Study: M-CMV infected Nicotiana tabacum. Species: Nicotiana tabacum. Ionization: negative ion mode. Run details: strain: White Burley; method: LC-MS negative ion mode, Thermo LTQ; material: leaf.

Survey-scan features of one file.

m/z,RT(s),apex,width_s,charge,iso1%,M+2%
298.5,340,2.3e3,10,-,-,-
953.2,340,1.7e3,4,-,-,-
451.7,340,1.5e3,5,-,-,-
933.7,340,1.3e3,4,-,-,-
410.0,341,3.2e3,3,-,-,-
687.7,341,3.0e3,3,-,-,-
957.7,341,1.8e3,9,-,-,-
657.9,341,1.7e3,9,-,-,-
540.5,341,1.6e3,2,-,-,-
471.4,341,1.5e3,6,-,-,-
409.4,341,4.6e3,4,-,-,-
507.7,341,4.4e3,9,-,-,-
389.2,341,3.2e3,21,-,-,-
954.0,341,3.1e3,5,-,-,-
690.8,341,2.5e3,3,-,-,-
312.6,341,2.4e3,10,-,-,-
686.1,341,1.8e3,3,-,-,-
901.7,341,1.6e3,2,-,-,-
960.0,341,1.4e3,4,-,-,-
482.7,341,1.1e3,3,-,-,-
323.4,341,3.8e3,8,-,-,-
882.8,341,3.6e3,7,-,-,-
223.1,341,2.5e3,8,-,-,-
896.6,341,2.1e3,2,-,-,-
198.1,341,1.9e3,10,-,-,-
625.1,341,1.7e3,3,-,-,-
964.9,341,1.4e3,4,-,-,-
98.0,341,1.1e3,9,-,-,-
358.3,342,5.7e3,7,-,-,-
923.3,342,4.3e3,8,1,67,-
485.6,342,3.4e3,4,-,-,-
628.7,342,1.6e3,4,-,-,-
432.7,342,1.5e3,4,-,-,-
462.7,342,1.5e3,5,-,-,-
951.8,342,1.4e3,7,-,-,-
781.0,342,1.1e3,4,-,-,-
577.5,342,1.1e3,5,-,-,-
668.4,342,5.1e3,5,-,-,-
683.7,342,4.3e3,5,1,65,-
695.1,342,2.9e3,9,-,-,-
816.3,342,2.8e3,5,-,-,-
941.8,342,2.5e3,10,-,-,-
590.8,342,2.0e3,12,-,-,-
385.3,342,1.7e3,3,-,-,-
904.0,342,1.6e3,3,-,-,-
706.5,342,1.6e3,3,-,-,-
579.4,342,1.2e3,9,-,-,-
909.5,342,1.2e3,3,-,-,-
421.3,343,2.6e3,6,-,-,-
670.3,343,2.3e3,4,-,-,-
449.6,343,2.3e3,6,-,-,-
642.7,343,2.1e3,5,-,-,-
587.8,343,2.0e3,6,-,-,-
641.8,343,1.9e3,5,-,-,-
757.5,343,1.8e3,5,-,-,-
970.9,343,1.5e3,7,-,-,-
865.1,343,1.2e3,3,-,-,-
581.8,343,9.2e2,3,-,-,-
464.7,343,5.1e3,4,-,-,-
368.5,343,4.3e3,4,-,-,-
681.8,343,3.7e3,3,-,-,-
676.7,343,2.4e3,10,-,-,-
554.6,343,2.4e3,3,-,-,-
689.9,343,2.4e3,6,-,-,-
857.6,343,2.3e3,7,-,-,-
817.9,343,2.3e3,6,-,-,-
200.2,343,1.9e3,4,-,-,-
390.6,343,1.8e3,4,-,-,-
616.3,343,1.6e3,3,-,-,-
955.0,343,1.3e3,3,-,-,-
441.4,343,9.9e2,4,-,-,-
594.9,344,3.2e3,1,-,-,-
670.7,344,2.7e3,5,-,-,-
618.1,344,2.5e3,3,-,-,-
733.0,344,2.0e3,6,-,-,-
430.4,344,1.9e3,4,-,-,-
795.5,344,1.7e3,3,-,-,-
523.5,344,1.3e3,3,-,-,-
780.7,344,1.1e3,4,-,-,-
696.7,344,4.8e3,3,1,67,-
639.2,344,4.6e3,5,-,-,-
656.5,344,3.9e3,7,-,-,-
692.9,344,3.9e3,11,-,-,-
264.4,344,2.4e3,7,-,-,-
726.8,344,1.8e3,3,-,-,-
296.5,344,1.2e3,6,-,-,-
250.4,344,1.1e3,6,-,-,-
395.2,345,4.4e3,1,-,-,-
806.4,345,3.6e3,8,-,-,-
408.2,345,3.0e3,6,-,-,-
690.5,345,2.7e3,4,-,-,-
553.5,345,2.5e3,27,-,-,-
478.6,345,1.8e3,11,-,-,-
711.7,345,3.7e3,6,-,-,-
599.4,345,3.1e3,2,-,-,-
856.6,345,2.6e3,6,-,-,-
703.9,345,2.1e3,6,-,-,-
624.9,345,1.9e3,3,-,-,-
354.3,345,1.8e3,3,-,-,-
251.4,345,1.4e3,3,-,-,-
